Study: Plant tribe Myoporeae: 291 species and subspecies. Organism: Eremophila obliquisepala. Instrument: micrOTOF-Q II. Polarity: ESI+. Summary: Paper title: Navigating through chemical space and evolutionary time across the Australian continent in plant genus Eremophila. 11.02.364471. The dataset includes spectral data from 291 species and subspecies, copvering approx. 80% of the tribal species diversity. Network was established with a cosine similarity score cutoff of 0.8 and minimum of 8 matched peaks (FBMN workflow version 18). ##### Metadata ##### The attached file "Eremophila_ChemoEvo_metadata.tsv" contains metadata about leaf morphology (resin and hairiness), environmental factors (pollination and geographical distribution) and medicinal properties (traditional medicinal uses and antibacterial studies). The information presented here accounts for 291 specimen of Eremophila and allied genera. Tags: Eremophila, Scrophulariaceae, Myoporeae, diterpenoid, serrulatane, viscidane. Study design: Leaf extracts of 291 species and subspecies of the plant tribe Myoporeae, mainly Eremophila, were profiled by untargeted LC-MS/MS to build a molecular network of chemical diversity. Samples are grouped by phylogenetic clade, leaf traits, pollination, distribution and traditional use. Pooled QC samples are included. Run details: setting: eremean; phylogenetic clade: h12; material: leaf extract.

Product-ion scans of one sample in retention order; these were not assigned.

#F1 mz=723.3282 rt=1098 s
strong (>30%): 345.0988 663.3227 664.3177
medium (5-30%): 215.1377 221.1495 251.1922 346.0957 665.3127
weak (<5%): 649.4113

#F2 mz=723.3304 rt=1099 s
strong (>30%): 345.0966 663.3163 664.3269
medium (5-30%): 346.0960 665.3370
weak (<5%): 269.1798 271.1536 273.2084 301.2261 347.1689 361.1238 630.8143 671.3978 688.8813

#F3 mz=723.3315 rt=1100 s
strong (>30%): 345.0969 663.3143 664.3123
medium (5-30%): 127.1064 303.9489 346.1122 361.0819 391.3011 664.4795 665.3386
weak (<5%): 343.0908

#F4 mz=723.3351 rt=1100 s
strong (>30%): 345.0968 663.3165 664.3146
medium (5-30%): 81.0698 299.2156 346.1011 347.0931 361.0939 362.0937 486.1987 665.3235 681.3584 687.3854

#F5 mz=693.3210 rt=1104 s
strong (>30%): 375.1089 693.3297
medium (5-30%): 159.1404 247.2016 301.2166 376.1110 384.2195
weak (<5%): 143.1010 148.1315 157.0932 220.1501 377.1295 408.9006 411.2945

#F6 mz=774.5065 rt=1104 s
strong (>30%): 255.2104 283.2062 301.2158 319.2227 601.4210
medium (5-30%): 127.1120 245.1515 265.1937 273.2214 274.2264 302.2167 602.4222 619.4283 620.4355

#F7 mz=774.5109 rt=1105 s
strong (>30%): 301.2172 619.4391
medium (5-30%): 127.1102 161.1330 245.1516 255.2121 273.2242 283.2080 302.2178 319.2283 583.4012 601.4219 602.4238 620.4422

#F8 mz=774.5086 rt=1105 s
strong (>30%): 283.2083 301.2154 601.4258
medium (5-30%): 127.1144 161.1352 245.1565 255.2107 273.2211 284.2126 302.2187 319.2263 602.4241 619.4343 620.4365

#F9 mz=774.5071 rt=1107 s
strong (>30%): 301.2139 319.2260 601.4338
medium (5-30%): 127.1088 255.2101 256.2150 273.2218 283.2049 302.2148 320.2290 602.4391 603.4240 619.4432 620.4357

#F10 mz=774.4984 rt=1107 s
strong (>30%): 301.2181 319.2274 601.4244
medium (5-30%): 127.1112 161.1319 199.1471 255.2105 273.2191 283.2042 284.2066 302.2145 602.4266 619.4451 620.4218

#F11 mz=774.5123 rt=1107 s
strong (>30%): 301.2164
medium (5-30%): 127.1128 145.1004 245.1527 255.2113 273.2249 283.2049 284.2024 302.2173 319.2237 601.4274 602.4274 619.4311 620.4393

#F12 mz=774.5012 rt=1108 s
strong (>30%): 301.2164
medium (5-30%): 127.1089 161.1342 255.2122 256.2099 273.2195 283.2019 302.2162 319.2259 601.4202 601.5224 602.4252 619.4298 620.4286

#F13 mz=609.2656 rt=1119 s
strong (>30%): 609.2701
medium (5-30%): 593.3743
weak (<5%): 280.2153 315.1940 350.2092 414.4102 518.2876

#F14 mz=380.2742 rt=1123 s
strong (>30%): 69.0698 83.0848 95.0856 123.1170 131.0838 133.1033 179.1054 187.1486 201.1646 221.1546 233.1547 247.1702 257.2276 303.2321

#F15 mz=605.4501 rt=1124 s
strong (>30%): 179.1064 233.1546 247.1694 257.2257 285.2206 303.2311
medium (5-30%): 83.0858 123.1159 165.0879 193.1199 201.1669 221.1546 258.2354 304.2360

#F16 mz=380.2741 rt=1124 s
strong (>30%): 69.0688 81.0693 83.0844 109.0999 133.1008 175.1470 179.1074 187.1480 201.1639 233.1521 247.1668 257.2263 285.2206 303.2319

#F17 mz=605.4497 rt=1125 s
strong (>30%): 179.1068 233.1534 247.1694 257.2272 303.2301
medium (5-30%): 83.0855 123.1168 187.1471 193.1214 201.1645 221.1537 258.2312 285.2230 304.2355

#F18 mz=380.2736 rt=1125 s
strong (>30%): 69.0696 83.0851 109.1012 133.1012 145.1016 173.1320 175.1473 179.1060 187.1474 201.1642 233.1541 247.1686 257.2276 303.2330

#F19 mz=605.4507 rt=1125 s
strong (>30%): 179.1067 233.1533 247.1699 257.2260 303.2312
medium (5-30%): 83.0846 123.1165 187.1487 193.1215 201.1631 221.1523 258.2315 285.2214 304.2349

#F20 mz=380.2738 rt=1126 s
strong (>30%): 69.0692 81.0696 83.0851 109.1014 131.0853 133.1013 145.0990 175.1470 179.1057 201.1639 233.1519 247.1689 257.2254 303.2322

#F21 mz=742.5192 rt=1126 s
strong (>30%): 303.2319
medium (5-30%): 179.1065 233.1543 247.1683 257.2256 285.2205 304.2349 380.2815
weak (<5%): 83.0855 123.1169 221.1509 234.1549 286.2233 320.2595

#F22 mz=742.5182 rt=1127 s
strong (>30%): 303.2322
medium (5-30%): 179.1068 233.1541 247.1697 257.2256 285.2216 304.2362 380.2807
weak (<5%): 83.0853 123.1161 221.1551 305.2385 320.2597 381.2811

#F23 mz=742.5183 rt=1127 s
strong (>30%): 303.2317
medium (5-30%): 179.1067 233.1538 247.1683 257.2268 285.2202 304.2347 380.2781
weak (<5%): 83.0852 320.2591 381.2798

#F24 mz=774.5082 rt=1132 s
strong (>30%): 301.2147 601.4169
medium (5-30%): 109.1005 161.1314 245.2282 255.2044 273.2250 283.2041 302.2156 303.2168 319.2257 602.4255 619.4418 620.4420

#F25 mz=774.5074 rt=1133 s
strong (>30%): 301.2141 601.4232 619.4362
medium (5-30%): 127.1115 161.1312 255.2113 273.2220 283.2047 284.2103 302.2220 319.2237 320.2253 602.4249 620.4362

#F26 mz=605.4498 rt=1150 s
strong (>30%): 83.0853 179.1059 233.1492 247.1676 257.2276 285.2231 303.2349
medium (5-30%): 109.1020 111.1139 123.1171 187.1468 193.1238 258.2285 304.2384

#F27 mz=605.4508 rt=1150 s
strong (>30%): 179.1087 233.1512 247.1654 257.2259 303.2295
medium (5-30%): 83.0856 123.1189 145.1005 175.1491 187.1486 193.1242 258.2332 285.2175 304.2328

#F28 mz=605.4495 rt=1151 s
strong (>30%): 179.1066 233.1532 247.1679 257.2243 285.2206 303.2314
medium (5-30%): 81.0690 83.0843 109.1003 131.0884 165.0898 201.1665 215.1450 304.2343

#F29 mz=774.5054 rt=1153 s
strong (>30%): 301.2159 302.2149 319.2261
medium (5-30%): 127.1087 161.1386 255.2059 256.2127 273.2244 274.2233 283.2065 291.2242 320.2300 619.4360 620.4326

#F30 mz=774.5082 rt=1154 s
strong (>30%): 301.2163 319.2266
medium (5-30%): 109.1019 159.1125 161.1337 245.1483 255.2095 273.2217 283.2049 302.2180 320.2253 619.4421 620.4410
weak (<5%): 637.4269
